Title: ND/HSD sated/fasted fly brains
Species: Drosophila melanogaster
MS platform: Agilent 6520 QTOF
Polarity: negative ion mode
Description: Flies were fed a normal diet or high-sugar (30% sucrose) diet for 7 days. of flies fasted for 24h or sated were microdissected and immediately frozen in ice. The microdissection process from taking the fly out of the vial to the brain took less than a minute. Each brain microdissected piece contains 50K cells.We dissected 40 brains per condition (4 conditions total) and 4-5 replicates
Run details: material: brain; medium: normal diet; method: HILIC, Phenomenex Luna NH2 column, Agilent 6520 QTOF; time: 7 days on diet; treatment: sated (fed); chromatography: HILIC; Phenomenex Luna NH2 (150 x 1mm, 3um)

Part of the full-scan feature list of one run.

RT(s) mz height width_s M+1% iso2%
900 310.894 1.5e3 42 - -
900 214.920 1.2e3 19 - -
902 248.972 1.5e3 50 - -
902 352.860 8.0e2 65 - -
905 157.123 2.0e3 242 - -
907 294.893 8.4e2 19 - -
907 233.042 8.2e2 12 - -
910 198.962 7.6e2 15 - -
915 254.958 1.4e3 22 - -
915 208.934 1.3e3 34 - -
916 233.047 8.0e2 16 - -
916 364.887 7.6e2 44 - -
916 174.059 6.8e2 51 - -
916 212.909 6.5e2 25 - -
917 247.041 7.0e2 15 - -
918 288.908 1.1e3 59 - -
920 155.944 1.9e3 7 - -
920 293.888 6.5e2 22 - -
921 150.940 7.4e2 20 - -
921 254.897 7.3e2 9 - -
922 188.937 1.5e3 30 - -
923 270.882 1.3e3 11 - -
923 270.933 9.0e2 10 - -
924 192.903 1.6e3 38 - -
928 283.263 9.5e2 60 - -
929 270.930 8.5e2 7 - -
929 176.930 7.9e2 28 - -
931 234.923 1.5e3 108 - -
932 156.985 9.0e2 11 - -
935 336.897 1.4e3 57 - -
936 192.901 1.4e3 14 - -
936 199.169 8.6e2 18 - -
937 190.899 7.6e2 5 - -
938 234.921 1.3e3 11 - -
938 188.902 8.8e2 34 - -
938 235.181 7.6e2 21 - -
938 217.007 7.2e2 7 - -
939 208.934 1.3e3 47 - -
940 255.233 1.4e3 181 - -
940 156.989 9.8e2 24 - -
940 270.928 7.3e2 11 - -
941 88.041 2.2e3 14 - -
941 254.956 6.8e2 16 - -
942 258.921 1.9e3 84 - -
942 194.005 9.7e2 13 - -
942 192.954 8.7e2 21 - -
943 71.015 1.3e3 13 - -
943 383.971 1.2e3 12 - -
943 362.960 1.1e3 11 - -
943 176.045 1.0e3 54 - -
943 291.923 9.5e2 15 - -
943 287.955 7.7e2 14 - -
943 171.985 6.7e2 9 - -
944 325.005 2.0e3 9 - -
944 275.951 1.1e3 15 - -
944 225.953 8.6e2 12 - -
944 346.984 8.4e2 12 - -
945 209.978 2.2e3 15 - -
945 114.020 1.7e3 11 - -
945 248.975 1.5e3 31 - -
945 287.951 9.0e2 15 - -
947 155.009 1.3e3 11 - -
947 309.030 8.9e2 8 - -
947 343.949 8.0e2 14 - -
948 275.947 1.0e3 9 - -
948 214.925 7.2e2 8 - -
949 283.265 1.0e3 27 - -
949 487.100 7.5e2 13 - -
949 217.006 6.9e2 13 - -
950 150.940 9.3e2 15 - -
950 376.976 8.0e2 7 - -
950 208.068 6.6e2 22 - -
952 339.023 1.0e3 13 - -
952 247.042 6.7e2 16 - -
953 317.040 1.8e3 16 - -
953 283.264 8.3e2 43 - -
953 305.940 6.8e2 6 - -
955 223.993 1.5e3 16 - -
955 254.961 8.2e2 13 - -
955 239.967 7.7e2 17 - -
955 270.931 6.7e2 8 - -
955 212.911 6.7e2 13 - -
956 331.055 2.1e3 9 - -
956 289.966 1.1e3 13 - -
956 102.055 8.7e2 19 - -
956 375.016 7.1e2 10 - -
956 301.971 7.1e2 15 - -
956 208.019 6.6e2 14 - -
957 315.082 2.2e3 9 - -
957 562.035 1.9e3 13 23 -
957 305.937 1.1e3 8 - -
957 317.945 8.4e2 16 - -
958 397.987 1.5e3 12 - -
958 353.039 8.4e2 10 - -
958 185.004 7.9e2 11 - -
959 129.038 8.6e2 11 - -
962 270.927 7.0e2 12 - -
962 235.182 6.7e2 32 - -
963 143.108 1.0e3 52 - -
963 288.910 8.2e2 22 - -
